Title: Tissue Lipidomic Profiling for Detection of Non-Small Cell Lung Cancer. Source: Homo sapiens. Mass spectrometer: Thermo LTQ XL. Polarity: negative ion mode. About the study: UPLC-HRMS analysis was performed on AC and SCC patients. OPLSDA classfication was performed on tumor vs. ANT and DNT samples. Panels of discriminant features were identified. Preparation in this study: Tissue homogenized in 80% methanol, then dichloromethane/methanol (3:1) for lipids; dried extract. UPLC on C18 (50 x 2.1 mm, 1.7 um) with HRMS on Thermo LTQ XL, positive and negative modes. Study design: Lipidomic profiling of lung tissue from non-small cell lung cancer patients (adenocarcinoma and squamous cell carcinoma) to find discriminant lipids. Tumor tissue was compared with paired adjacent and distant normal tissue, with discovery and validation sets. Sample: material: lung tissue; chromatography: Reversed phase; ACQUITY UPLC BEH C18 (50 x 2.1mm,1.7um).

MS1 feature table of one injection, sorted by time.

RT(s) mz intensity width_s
837 996.6692 7.8e4 15
837 766.6202 7.5e4 10
838 826.6336 2.1e5 12
838 143.0353 1.5e5 92
838 771.6406 1.1e5 7
838 728.6412 8.4e4 21
838 470.1519 6.4e4 27
838 733.6411 5.8e4 7
838 151.0502 4.3e4 16
838 299.2590 4.2e4 16
839 248.0575 9.9e4 47
839 278.0395 7.0e4 21
839 581.5263 6.2e4 12
839 366.9403 5.3e4 10
839 280.9830 4.4e4 7
840 800.6182 5.4e5 8
840 131.0349 1.4e5 7
840 917.6502 7.6e4 9
840 827.5928 6.0e4 9
840 191.0453 5.5e4 7
840 680.5749 5.3e4 8
842 924.6761 3.8e5 9
842 873.6759 1.6e5 6
842 701.5115 1.2e5 63
842 898.6542 8.3e4 6
842 938.5967 7.4e4 12
843 846.6615 3.4e5 7
843 181.0786 1.1e5 28
843 706.5608 6.7e4 9
843 194.0351 4.6e4 7
844 711.6257 5.7e5 9
844 863.7134 3.2e5 9
844 777.5462 9.9e4 8
844 687.6097 7.7e4 7
844 894.6221 6.6e4 12
844 313.2388 5.8e4 23
844 878.6975 5.4e4 8
844 279.9888 5.1e4 14
845 685.6126 3.8e5 8
845 724.9110 6.5e4 17
845 117.0184 5.1e4 57
846 774.6234 4.5e5 14
846 658.5931 2.3e5 7
846 723.6264 1.7e5 15
846 696.6082 1.6e5 13
846 294.1792 1.0e5 107
846 223.0620 9.2e4 77
846 184.0618 7.8e4 35
846 664.6261 4.8e4 12
847 738.6621 1.2e5 9
847 168.0558 9.2e4 37
847 930.6957 8.3e4 16
847 941.6968 7.8e4 14
847 148.0141 5.3e4 15
847 195.0304 5.0e4 14
847 732.5775 4.8e4 15
849 780.6339 3.4e5 8
849 712.6493 3.3e5 8
849 900.7067 1.4e5 8
849 729.6378 1.2e5 10
849 159.0665 1.2e5 125
849 532.9255 1.1e5 157
849 702.6184 1.1e5 12
849 195.0668 9.7e4 90
849 115.0386 5.3e4 13
849 131.0701 4.4e4 14
849 1181.7974 4.3e4 7
850 131.0352 1.5e5 13
850 634.6141 9.9e4 9
850 175.0503 6.8e4 21
850 193.0511 6.6e4 110
850 325.0776 5.5e4 10
850 236.0572 4.8e4 22
851 762.5281 3.4e5 11
851 784.6230 2.5e5 8
851 226.0365 6.7e4 38
851 806.6500 5.9e4 8
851 735.6275 4.7e4 6
852 810.6389 2.2e5 10
852 223.0276 5.6e4 6
852 779.6220 5.5e4 7
852 295.2277 4.6e4 26
852 215.0567 4.5e4 14
852 836.6519 4.3e4 6
853 151.0601 4.8e5 70
853 531.1739 4.2e5 143
853 139.0501 6.4e4 64
853 310.1315 6.3e4 16
853 870.7047 5.6e4 7
853 198.0302 5.1e4 12
853 727.6217 5.1e4 7
853 201.0410 5.0e4 9
853 838.5611 4.8e4 14
853 141.0446 4.6e4 8
854 185.0348 6.0e4 85
854 149.9934 5.1e4 17
854 169.0146 4.8e4 13
854 429.1250 4.6e4 14
855 145.0509 1.6e5 68
855 976.7376 9.1e4 8
